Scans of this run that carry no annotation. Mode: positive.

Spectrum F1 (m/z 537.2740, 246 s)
MZ=535.3217|INT=564
MZ=326.1609|INT=213
MZ=264.1263|INT=227
MZ=263.1250|INT=1000
MZ=245.1141|INT=232
MZ=226.1374|INT=423
MZ=217.1184|INT=217
MZ=209.0698|INT=200
MZ=171.0548|INT=242
MZ=169.1107|INT=470
MZ=166.0639|INT=200
MZ=155.0585|INT=215
MZ=136.0504|INT=420
MZ=129.0745|INT=595
MZ=120.0516|INT=402
MZ=115.0560|INT=218
MZ=84.0474|INT=327
MZ=70.0291|INT=688

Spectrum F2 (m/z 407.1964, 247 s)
MZ=407.1949|INT=1000
MZ=405.2538|INT=72
MZ=405.2175|INT=78
MZ=369.1890|INT=40
MZ=352.1385|INT=51
MZ=351.1303|INT=211
MZ=335.0475|INT=52
MZ=263.0692|INT=111
MZ=226.1362|INT=44
MZ=211.1248|INT=68
MZ=197.1063|INT=95
MZ=164.9617|INT=60
MZ=137.0772|INT=40
MZ=129.0752|INT=224
MZ=127.0580|INT=40
MZ=120.0532|INT=90
MZ=110.0411|INT=94
MZ=70.0296|INT=123

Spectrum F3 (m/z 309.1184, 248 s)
MZ=309.1179|INT=1000
MZ=295.2128|INT=20
MZ=151.0839|INT=26
MZ=148.9867|INT=38
MZ=147.0900|INT=23
MZ=141.1029|INT=104
MZ=129.0754|INT=19
MZ=121.0736|INT=20
MZ=120.0528|INT=20
MZ=119.0582|INT=25
MZ=109.0342|INT=32
MZ=107.0553|INT=21
MZ=105.0389|INT=31
MZ=97.0316|INT=19
MZ=91.0214|INT=19
MZ=84.0472|INT=27
MZ=79.0189|INT=21
MZ=67.0164|INT=23

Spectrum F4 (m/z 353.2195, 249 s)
MZ=353.2177|INT=1000
MZ=351.2043|INT=333
MZ=270.1667|INT=137
MZ=267.1089|INT=144
MZ=185.1102|INT=769
MZ=183.0567|INT=412
MZ=159.0923|INT=672
MZ=157.0779|INT=188
MZ=129.0764|INT=121
MZ=129.0425|INT=142
MZ=124.0476|INT=703
MZ=120.0538|INT=186
MZ=113.0293|INT=278
MZ=110.0407|INT=515
MZ=98.0278|INT=200
MZ=86.0643|INT=182
MZ=84.0464|INT=172
MZ=70.0292|INT=130

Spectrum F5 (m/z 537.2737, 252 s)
MZ=535.3185|INT=281
MZ=389.1785|INT=136
MZ=264.1268|INT=218
MZ=263.1229|INT=1000
MZ=229.1388|INT=185
MZ=227.0845|INT=141
MZ=226.1352|INT=370
MZ=217.1160|INT=194
MZ=181.0762|INT=150
MZ=171.0527|INT=139
MZ=169.1095|INT=352
MZ=166.0630|INT=137
MZ=136.0487|INT=323
MZ=129.0752|INT=576
MZ=120.0512|INT=231
MZ=86.0634|INT=157
MZ=84.0471|INT=315
MZ=70.0292|INT=312

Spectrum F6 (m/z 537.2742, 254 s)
MZ=535.3173|INT=288
MZ=326.1571|INT=147
MZ=264.1294|INT=141
MZ=263.1239|INT=1000
MZ=245.1108|INT=124
MZ=240.1203|INT=124
MZ=226.1356|INT=251
MZ=217.1139|INT=247
MZ=197.1083|INT=139
MZ=169.1106|INT=368
MZ=155.0580|INT=127
MZ=136.0493|INT=282
MZ=129.0754|INT=524
MZ=120.0514|INT=288
MZ=115.0565|INT=179
MZ=110.0411|INT=128
MZ=84.0467|INT=122
MZ=70.0288|INT=436

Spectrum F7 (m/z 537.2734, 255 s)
MZ=535.3248|INT=323
MZ=535.2873|INT=223
MZ=391.2019|INT=245
MZ=389.2108|INT=164
MZ=389.1799|INT=198
MZ=371.1611|INT=175
MZ=263.1238|INT=1000
MZ=245.1094|INT=193
MZ=240.1172|INT=163
MZ=226.1376|INT=366
MZ=217.1125|INT=215
MZ=197.1089|INT=193
MZ=169.1107|INT=331
MZ=136.0483|INT=191
MZ=129.0744|INT=523
MZ=86.0634|INT=139
MZ=84.0471|INT=317
MZ=70.0297|INT=512

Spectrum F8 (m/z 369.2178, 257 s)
MZ=351.2117|INT=154
MZ=268.1178|INT=277
MZ=222.1078|INT=314
MZ=221.0991|INT=965
MZ=203.0871|INT=170
MZ=193.1011|INT=104
MZ=176.0936|INT=204
MZ=175.0901|INT=1000
MZ=165.0317|INT=115
MZ=161.0706|INT=199
MZ=160.0672|INT=191
MZ=148.9888|INT=101
MZ=147.0911|INT=131
MZ=133.0734|INT=174
MZ=130.0379|INT=163
MZ=120.0530|INT=160
MZ=110.0402|INT=172
MZ=84.9953|INT=287

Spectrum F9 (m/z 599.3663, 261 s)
MZ=599.3600|INT=42
MZ=301.2490|INT=30
MZ=301.1036|INT=105
MZ=300.2490|INT=249
MZ=299.2455|INT=1000
MZ=261.2289|INT=29
MZ=243.2171|INT=43
MZ=183.1267|INT=28
MZ=171.0531|INT=46
MZ=155.0576|INT=36
MZ=129.0753|INT=62
MZ=120.0520|INT=44
MZ=110.0406|INT=51
MZ=97.0686|INT=30
MZ=86.0622|INT=32
MZ=86.0259|INT=33
MZ=84.0474|INT=55
MZ=70.0295|INT=55

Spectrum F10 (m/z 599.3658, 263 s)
MZ=301.2503|INT=27
MZ=301.1031|INT=96
MZ=300.2489|INT=208
MZ=299.2448|INT=1000
MZ=263.1231|INT=42
MZ=187.0497|INT=30
MZ=183.1306|INT=32
MZ=171.0525|INT=66
MZ=155.0576|INT=37
MZ=143.0563|INT=28
MZ=129.0760|INT=114
MZ=127.0589|INT=57
MZ=120.0539|INT=65
MZ=110.0410|INT=30
MZ=86.0623|INT=32
MZ=86.0270|INT=51
MZ=84.0464|INT=52
MZ=70.0298|INT=61

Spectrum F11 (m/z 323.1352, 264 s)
MZ=323.1360|INT=1000
MZ=263.1455|INT=58
MZ=252.1129|INT=53
MZ=251.1086|INT=342
MZ=228.9566|INT=50
MZ=205.0156|INT=54
MZ=190.9987|INT=68
MZ=166.9987|INT=92
MZ=165.0639|INT=92
MZ=151.0533|INT=79
MZ=148.9857|INT=90
MZ=133.0730|INT=78
MZ=129.0771|INT=56
MZ=98.9535|INT=53
MZ=95.0550|INT=52

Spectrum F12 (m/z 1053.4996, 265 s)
MZ=1053.4979|INT=1000
MZ=1047.1693|INT=70
MZ=813.8799|INT=103
MZ=813.3726|INT=141
MZ=571.7392|INT=87
MZ=514.2284|INT=149
MZ=417.1376|INT=100
MZ=415.1983|INT=77
MZ=329.1724|INT=97
MZ=306.0952|INT=95
MZ=289.0743|INT=124
MZ=285.1459|INT=73
MZ=189.0663|INT=95
MZ=171.0555|INT=73
MZ=155.0437|INT=81
MZ=147.0531|INT=85
MZ=129.0730|INT=106
MZ=86.0641|INT=160

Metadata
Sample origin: Staphylococcus sp.
Mass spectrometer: impact HD
Preparation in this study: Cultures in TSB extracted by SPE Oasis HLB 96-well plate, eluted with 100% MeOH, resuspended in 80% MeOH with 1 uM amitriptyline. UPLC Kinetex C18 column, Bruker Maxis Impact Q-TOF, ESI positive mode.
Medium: TSB
Material: culture extract of skin isolate
Extract: SPE HLB, 100% MeOH elution
Setting: human skin isolate
Dataset: Human Skin Microbiome Isolates
